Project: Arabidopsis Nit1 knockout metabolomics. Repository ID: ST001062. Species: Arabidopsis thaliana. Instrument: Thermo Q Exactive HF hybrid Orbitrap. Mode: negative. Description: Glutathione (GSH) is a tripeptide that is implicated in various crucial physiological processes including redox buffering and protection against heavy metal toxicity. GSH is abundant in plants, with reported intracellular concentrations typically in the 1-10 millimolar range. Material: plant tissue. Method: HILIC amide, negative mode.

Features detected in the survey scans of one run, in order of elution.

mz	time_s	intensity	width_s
334.093	73	6.2e5	2
171.065	73	4.0e5	2
169.040	73	2.7e5	4
327.933	73	3.8e6	3
381.943	73	1.7e6	2
472.846	73	2.6e5	2
561.722	74	3.4e6	2
276.799	74	2.9e6	2
254.916	74	2.2e6	2
327.907	74	2.1e6	2
337.740	74	2.1e6	2
67.961	74	7.8e5	2
444.814	74	7.1e5	2
253.810	74	7.1e5	3
227.830	74	5.9e5	2
292.774	74	5.2e5	2
589.754	74	4.5e5	2
67.962	74	3.8e5	2
296.953	74	3.8e5	2
255.833	74	3.4e5	2
318.932	74	2.8e5	3
435.652	74	2.8e5	2
313.839	74	2.8e5	2
127.675	74	2.8e5	2
224.835	74	2.7e5	2
563.554	74	2.3e6	2
316.739	74	2.1e6	3
101.023	74	1.3e6	1
471.618	74	1.0e6	3
318.737	74	1.0e6	3
531.629	74	6.9e5	2
440.645	74	4.6e5	2
434.654	74	3.3e5	2
196.976	74	2.1e6	2
344.713	74	1.3e6	3
213.963	74	6.9e5	2
245.804	74	6.3e5	3
293.070	74	6.2e5	1
439.694	74	4.9e5	2
346.710	74	3.8e5	2
77.792	74	2.8e5	2
637.361	74	2.7e5	2
240.996	75	1.6e6	2
167.038	75	1.4e6	1
171.065	75	5.9e5	2
379.683	75	5.6e5	2
252.778	75	5.0e5	3
98.024	75	3.4e5	3
381.680	75	2.9e5	3
91.002	75	1.8e6	4
212.910	76	1.4e6	2
309.901	76	1.1e6	2
298.157	76	9.7e5	3
329.013	76	9.3e5	2
261.025	76	8.2e5	2
314.013	76	6.8e5	2
287.747	76	3.5e5	4
289.744	76	3.1e5	3
248.960	76	3.7e6	2
215.019	76	1.7e6	2
185.035	76	1.5e6	2
69.998	76	1.3e6	2
289.020	76	6.4e5	3
187.024	76	4.7e5	3
96.008	76	4.6e5	2
299.149	76	2.6e5	3
508.995	77	2.1e6	2
115.039	77	4.2e5	3
819.528	77	4.0e5	2
417.060	77	2.5e6	2
99.007	77	2.1e6	3
416.193	77	1.1e6	1
165.022	77	6.3e5	2
427.088	77	5.8e5	2
60.544	77	4.8e5	2
321.062	77	4.6e5	2
71.750	77	4.1e5	2
169.050	77	3.3e5	3
363.072	77	2.9e5	1
60.545	77	2.7e5	1
173.008	77	2.8e6	2
236.005	77	2.6e6	2
300.922	77	2.6e6	2
139.039	77	2.3e6	3
210.983	77	2.3e6	2
221.045	77	2.2e6	2
111.008	77	1.4e6	2
215.129	77	1.3e6	2
169.013	77	1.3e6	2
85.028	77	1.1e6	2
395.062	77	1.1e6	1
791.497	77	1.1e6	2
71.012	77	7.0e5	1
275.041	77	5.3e5	2
133.991	77	4.7e5	1
115.920	77	4.2e5	2
224.803	77	4.0e5	5
333.851	77	2.9e5	1
227.129	78	1.9e6	2
229.035	78	8.3e5	2
